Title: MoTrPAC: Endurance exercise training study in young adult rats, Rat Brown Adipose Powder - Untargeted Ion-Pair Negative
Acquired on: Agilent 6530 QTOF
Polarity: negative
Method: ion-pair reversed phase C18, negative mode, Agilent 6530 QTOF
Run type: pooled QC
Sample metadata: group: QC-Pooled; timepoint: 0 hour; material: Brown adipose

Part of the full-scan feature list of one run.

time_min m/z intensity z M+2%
13.32 821.044 3.0e3 - -
13.32 477.012 2.7e3 - -
13.32 514.022 2.4e3 - -
13.32 586.020 2.3e3 - -
13.34 569.023 6.0e3 - -
13.34 629.031 5.6e3 - -
13.34 581.026 5.0e3 - -
13.34 505.013 4.7e3 - -
13.34 607.027 4.4e3 - -
13.34 573.021 4.1e3 - -
13.34 609.035 4.0e3 - -
13.34 547.020 4.0e3 - -
13.34 509.010 3.9e3 - -
13.34 717.041 3.8e3 - -
13.34 571.021 3.7e3 - -
13.34 517.019 3.6e3 - -
13.34 541.018 3.3e3 - -
13.34 503.013 3.2e3 - -
13.34 809.046 3.2e3 - -
13.34 493.015 2.8e3 - -
13.34 851.059 2.7e3 - -
13.34 485.015 2.6e3 - -
13.36 709.037 5.5e3 - -
13.36 697.041 5.0e3 - -
13.36 689.038 5.0e3 - -
13.36 523.012 4.2e3 - -
13.36 685.038 4.1e3 - -
13.36 525.017 3.6e3 1 -
13.36 553.020 3.6e3 - -
13.36 837.057 3.0e3 1 -
13.36 845.061 2.8e3 - -
13.36 576.031 2.5e3 - -
13.36 401.003 2.5e3 - -
13.36 853.055 2.4e3 - -
13.36 712.052 2.2e3 - -
13.37 633.032 5.9e3 - -
13.37 637.032 5.1e3 - -
13.37 543.031 3.1e3 - -
13.37 459.005 2.6e3 - -
13.37 837.048 2.2e3 1 -
13.39 669.034 5.6e3 1 72
13.39 597.028 5.1e3 1 -
13.39 703.043 4.7e3 - -
13.39 807.048 3.4e3 - -
13.39 819.047 3.0e3 - -
13.39 582.026 2.9e3 - -
13.41 649.031 4.5e3 - -
13.41 577.027 4.5e3 1 104
13.41 777.044 4.4e3 1 -
13.41 639.036 4.3e3 1 -
13.41 519.014 4.1e3 - -
13.41 533.020 3.9e3 - -
13.41 497.017 3.4e3 - -
13.41 499.010 2.8e3 1 -
13.41 626.035 2.6e3 - -
13.41 463.003 2.5e3 - -
13.41 570.027 2.5e3 - -
13.41 849.059 2.2e3 - -
13.42 637.025 6.0e3 - -
13.42 677.035 5.4e3 - -
13.42 693.037 5.2e3 - -
13.42 627.030 4.9e3 - -
13.42 687.035 4.6e3 - -
13.42 767.048 4.2e3 - -
13.42 609.026 4.1e3 1 -
13.42 559.024 4.0e3 1 -
13.42 491.005 3.8e3 - -
13.42 803.050 3.6e3 - -
13.42 489.012 3.2e3 - -
13.42 487.011 3.0e3 - -
13.42 825.057 3.0e3 - -
13.42 813.050 2.9e3 - -
13.42 682.041 2.7e3 - -
13.42 827.054 2.5e3 - -
13.42 451.012 2.4e3 - -
13.42 756.044 2.3e3 - -
13.42 796.054 2.3e3 - -
13.42 556.021 2.3e3 - -
13.42 726.051 2.1e3 - -
13.44 665.036 5.8e3 - -
13.44 715.041 5.2e3 - -
13.44 675.036 5.2e3 - -
13.44 555.015 4.7e3 3 -
13.44 589.031 3.6e3 1 -
13.44 799.049 3.3e3 - -
13.44 650.026 2.9e3 - -
13.44 612.037 2.8e3 - -
13.44 485.007 2.8e3 - -
13.44 835.051 2.6e3 - -
13.44 843.056 2.5e3 - -
13.44 630.037 2.4e3 - -
13.44 766.047 2.4e3 - -
13.44 437.004 2.4e3 - -
13.44 714.046 2.3e3 - -
13.46 684.239 9.1e3 1 -
13.46 769.216 7.2e3 1 -
13.46 458.239 5.8e3 - -
13.46 661.034 5.8e3 - -
13.46 854.193 5.6e3 1 -
13.46 663.031 5.3e3 - -
13.46 681.029 5.0e3 1 -
13.46 939.172 4.9e3 - -
13.46 617.025 4.6e3 1 -
13.46 549.021 4.5e3 - -
13.46 753.047 4.4e3 - -
13.46 745.038 4.3e3 1 -
13.46 621.035 4.1e3 1 -
13.46 892.212 4.0e3 - -
13.46 779.049 3.8e3 - -
13.46 523.007 3.6e3 - -
13.46 1024.148 3.4e3 - -
13.46 1109.124 3.2e3 - -
13.46 511.012 3.1e3 - -
13.46 594.030 3.0e3 - -
13.46 527.013 3.0e3 - -
13.46 817.053 2.9e3 - -
13.46 823.046 2.9e3 - -
13.46 831.057 2.5e3 - -
13.46 588.021 2.5e3 - -
13.46 841.048 2.4e3 - -
13.46 1194.099 2.4e3 - -
13.46 608.034 2.3e3 - -
13.46 853.061 2.3e3 - -
13.46 839.057 2.3e3 - -
13.46 534.024 2.3e3 - -
13.47 619.026 6.2e3 - -
13.47 615.033 5.6e3 - -
13.47 737.043 4.9e3 - -
13.47 721.042 4.9e3 - -
13.47 625.034 4.7e3 - -
13.47 599.023 4.7e3 - -
13.47 699.035 4.6e3 1 -
13.47 719.037 4.2e3 - -
13.47 785.050 3.8e3 - -
13.47 616.026 3.2e3 - -
13.47 614.026 3.0e3 - -
13.47 833.053 2.9e3 - -
13.47 718.041 2.7e3 - -
13.47 610.037 2.7e3 - -
13.47 841.059 2.6e3 - -
13.47 847.057 2.5e3 - -
13.47 784.053 2.4e3 - -
13.47 859.056 2.4e3 1 -
13.47 489.007 2.3e3 - -
13.49 601.028 7.1e3 1 -
13.49 727.035 5.2e3 - -
13.49 707.037 4.7e3 - -
13.49 657.036 4.6e3 - -
13.49 805.047 4.5e3 - -
13.49 771.047 4.2e3 1 104
13.49 667.035 4.2e3 - -
13.49 585.018 4.1e3 - -
13.49 100.934 4.0e3 - -
13.49 791.046 3.7e3 - -
13.49 483.008 3.5e3 - -
13.49 801.046 3.5e3 - -
13.49 678.040 3.3e3 - -
13.49 648.036 3.2e3 - -
13.49 539.016 3.1e3 - -
13.49 634.033 2.8e3 - -
13.49 710.038 2.8e3 - -
13.49 869.062 2.7e3 - -
13.49 481.007 2.7e3 - -
13.49 684.043 2.6e3 - -
13.49 584.027 2.4e3 - -
13.49 762.050 2.3e3 - -
13.49 624.033 2.3e3 - -
13.51 316.921 8.8e3 - -
13.51 679.040 6.0e3 - -
13.51 659.035 5.0e3 - -
13.51 695.034 4.9e3 - -
13.51 705.040 4.8e3 - -
13.51 635.029 4.4e3 - -
13.51 673.034 4.4e3 - -
13.51 593.029 4.2e3 - -
13.51 591.027 4.1e3 - -
13.51 793.048 3.6e3 - -
13.51 797.054 3.6e3 - -
13.51 475.005 3.4e3 - -
13.51 642.039 3.4e3 - -
13.51 628.034 3.2e3 - -
13.51 748.049 3.1e3 - -
13.51 457.008 3.1e3 - -
13.51 811.054 3.0e3 - -
13.51 632.030 3.0e3 - -
13.51 692.048 2.9e3 - -
13.51 734.052 2.9e3 - -
13.51 829.056 2.7e3 - -
13.51 650.033 2.4e3 - -
13.51 893.062 2.2e3 - -
13.51 812.044 2.2e3 - -
13.52 587.021 6.1e3 - -
13.52 605.021 5.4e3 1 -
13.52 711.040 4.8e3 - -
13.52 769.049 4.3e3 - -
13.52 755.048 4.2e3 - -
13.52 735.045 4.1e3 - -
13.52 731.038 4.1e3 1 -
13.52 759.041 4.0e3 - -
13.52 495.013 3.4e3 - -
13.52 541.009 3.2e3 - -
13.52 652.037 2.8e3 - -
13.52 620.034 2.7e3 - -
13.52 469.006 2.5e3 - -
13.52 580.030 2.5e3 - -
13.54 527.298 5.6e3 - -
13.54 464.302 5.2e3 - -
13.54 683.035 5.1e3 1 -
13.54 723.040 4.6e3 1 98
13.54 577.018 4.5e3 - -
13.54 757.043 4.2e3 - -
13.54 761.044 4.2e3 - -
13.54 815.051 3.5e3 - -
13.54 720.046 3.1e3 - -
13.54 672.042 3.0e3 - -
13.54 795.047 3.0e3 - -
13.54 662.043 2.9e3 - -
13.54 714.035 2.8e3 - -
13.54 501.009 2.6e3 - -
13.54 836.058 2.2e3 - -
13.56 241.145 7.2e3 - -
13.56 747.043 5.5e3 - -
13.56 322.170 5.1e3 - -
13.56 647.028 4.6e3 - -
13.56 751.042 4.5e3 - -
13.56 749.047 3.8e3 1 -
13.56 781.049 3.4e3 - -
13.56 658.041 3.3e3 - -
13.56 465.305 3.0e3 - -
13.56 664.039 2.9e3 - -
13.56 738.049 2.8e3 - -
13.56 416.276 2.3e3 - -
13.56 197.155 2.2e3 - -
13.56 590.029 2.1e3 - -
13.57 631.026 5.2e3 - -
13.57 655.034 4.5e3 - -
13.57 739.042 4.5e3 - -
13.57 691.034 4.2e3 - -
13.57 783.056 4.0e3 - -
13.57 573.013 3.9e3 - -
13.57 553.012 3.8e3 - -
13.57 775.046 3.6e3 1 -
13.57 646.034 3.5e3 - -
13.57 690.046 3.3e3 - -
13.57 676.041 3.2e3 - -
13.57 706.044 3.1e3 - -
13.57 756.050 2.9e3 - -
13.57 704.046 2.9e3 - -
13.57 722.046 2.8e3 - -
13.57 626.032 2.8e3 - -
13.57 698.036 2.7e3 - -
13.57 600.024 2.7e3 - -
13.57 746.045 2.7e3 - -
13.57 668.038 2.4e3 - -
13.59 741.042 5.4e3 - -
13.59 763.040 3.8e3 - -
13.59 1041.977 3.8e3 - -
13.59 1126.956 3.4e3 - -
13.59 726.042 2.8e3 - -
13.59 527.008 2.8e3 - -
13.61 872.024 7.7e3 - -
13.61 701.035 5.3e3 - -
13.61 729.040 4.9e3 1 -
13.61 765.047 4.6e3 - -
13.61 713.035 4.5e3 - -
13.61 679.031 4.3e3 1 -
13.61 625.023 3.7e3 - -
13.61 696.041 3.6e3 - -
13.61 708.041 3.3e3 - -
13.61 821.051 3.0e3 - -
13.61 712.041 3.0e3 - -
13.61 688.044 2.7e3 - -
13.61 686.045 2.7e3 - -
13.61 754.053 2.5e3 - -
13.61 499.017 2.3e3 - -
13.61 612.027 2.2e3 - -
13.61 493.004 2.2e3 - -
13.61 640.040 2.2e3 - -
13.61 812.034 2.1e3 - -
13.62 649.021 4.8e3 - -
13.62 501.001 3.6e3 - -
13.62 557.012 3.1e3 - -
13.62 662.031 2.6e3 - -
13.62 664.355 2.5e3 - -
13.62 672.047 2.5e3 - -
13.62 809.060 2.4e3 - -
13.62 780.049 2.3e3 - -
13.62 618.016 2.3e3 - -
13.62 456.998 2.3e3 - -
13.62 782.057 2.2e3 - -
13.62 436.997 2.2e3 - -
13.64 445.200 5.2e3 - -
13.64 743.043 4.6e3 - -
13.64 597.019 4.3e3 - -
13.64 716.048 3.0e3 - -
13.64 710.044 2.8e3 - -
13.64 688.038 2.7e3 - -
13.64 477.005 2.3e3 - -
13.66 733.040 5.0e3 - -
13.66 309.207 3.6e3 - -
13.66 694.044 3.3e3 - -
13.66 430.291 3.1e3 - -
13.66 801.052 3.1e3 1 -
13.66 717.033 3.0e3 - -
13.66 698.045 2.9e3 - -
13.66 656.041 2.7e3 - -
13.66 823.053 2.6e3 - -
13.66 736.050 2.5e3 - -
13.66 768.053 2.5e3 - -
13.66 770.054 2.4e3 - -
13.66 855.053 2.2e3 - -
13.67 1081.719 8.2e3 - -
13.67 697.031 3.9e3 - -
13.67 623.015 3.5e3 - -
13.67 742.046 3.1e3 - -
13.67 549.009 2.9e3 1 -
13.67 630.029 2.7e3 - -
13.67 798.051 2.1e3 - -
13.69 362.158 8.3e3 - -
13.69 359.184 4.4e3 - -
13.69 728.043 3.5e3 - -
13.69 703.032 3.3e3 - -
13.69 800.062 2.7e3 - -
13.71 1166.696 6.2e3 - -
13.71 644.038 2.9e3 - -
13.71 692.039 2.7e3 - -
13.71 752.050 2.7e3 - -
13.71 758.052 2.7e3 - -
13.71 834.055 2.7e3 - -
13.71 790.052 2.4e3 - -
13.72 996.741 1.1e4 - -
13.72 231.944 6.4e3 - -
13.72 655.015 4.4e3 - -
13.72 766.052 3.2e3 - -
13.72 740.047 3.2e3 - -
13.72 603.014 2.9e3 - -
13.72 744.049 2.9e3 - -
13.72 474.997 2.5e3 - -
13.72 486.998 2.3e3 - -
13.72 806.056 2.3e3 - -
13.74 537.343 1.0e4 1 -
13.74 760.046 3.0e3 - -
13.74 720.049 2.5e3 - -
13.74 816.051 2.1e3 - -
13.76 473.220 5.6e3 1 -
13.76 667.020 2.8e3 - -
13.76 826.034 2.8e3 - -
13.76 708.049 2.8e3 - -
13.76 786.054 2.5e3 - -
13.76 762.055 2.4e3 - -
13.76 311.222 2.3e3 - -
13.77 1019.702 1.0e4 - -
13.77 525.343 6.0e3 - -
13.77 796.496 4.1e3 - -
13.77 621.361 4.0e3 - -
13.77 782.480 3.8e3 - -
13.77 635.017 3.3e3 - -
13.77 720.035 2.9e3 - -
13.77 641.021 2.7e3 - -
13.77 634.021 2.6e3 - -
13.77 652.023 2.5e3 - -
13.77 445.302 2.3e3 - -
13.77 769.056 2.3e3 - -
13.77 62.989 2.2e3 - -
13.77 788.060 2.2e3 - -
13.77 808.057 2.2e3 - -
13.79 838.542 8.4e3 1 -
13.79 515.314 5.9e3 - -
13.79 141.017 4.6e3 - -
13.81 758.041 2.6e3 - -
13.81 712.410 2.5e3 - -
13.81 391.289 2.5e3 - -
13.81 532.247 2.3e3 - -
13.82 868.064 4.9e3 - -
13.82 323.187 4.9e3 - -
13.82 540.999 2.2e3 - -
13.82 563.004 2.1e3 - -
13.84 555.004 2.5e3 - -
13.84 579.012 2.3e3 1 -
13.86 498.290 9.2e3 - -
13.86 496.305 6.0e3 1 -
13.86 639.019 2.5e3 - -
13.87 514.360 3.0e3 - -
13.87 472.253 2.4e3 - -
13.89 911.762 1.1e4 - -
13.89 287.121 9.8e3 - -
13.89 407.280 2.7e3 - -
13.89 647.015 2.5e3 - -
13.91 475.284 4.4e3 - -
13.92 426.260 4.3e3 - -
13.92 651.013 2.5e3 - -
13.94 996.740 1.0e4 - -
13.94 348.185 3.0e3 - -
13.94 1103.046 2.2e3 - -
13.96 499.288 8.4e3 1 -
13.96 1149.052 2.6e3 - -
13.96 1039.040 2.5e3 - -
13.96 1137.060 2.3e3 - -
13.96 911.005 2.2e3 - -
13.96 1065.052 2.1e3 - -
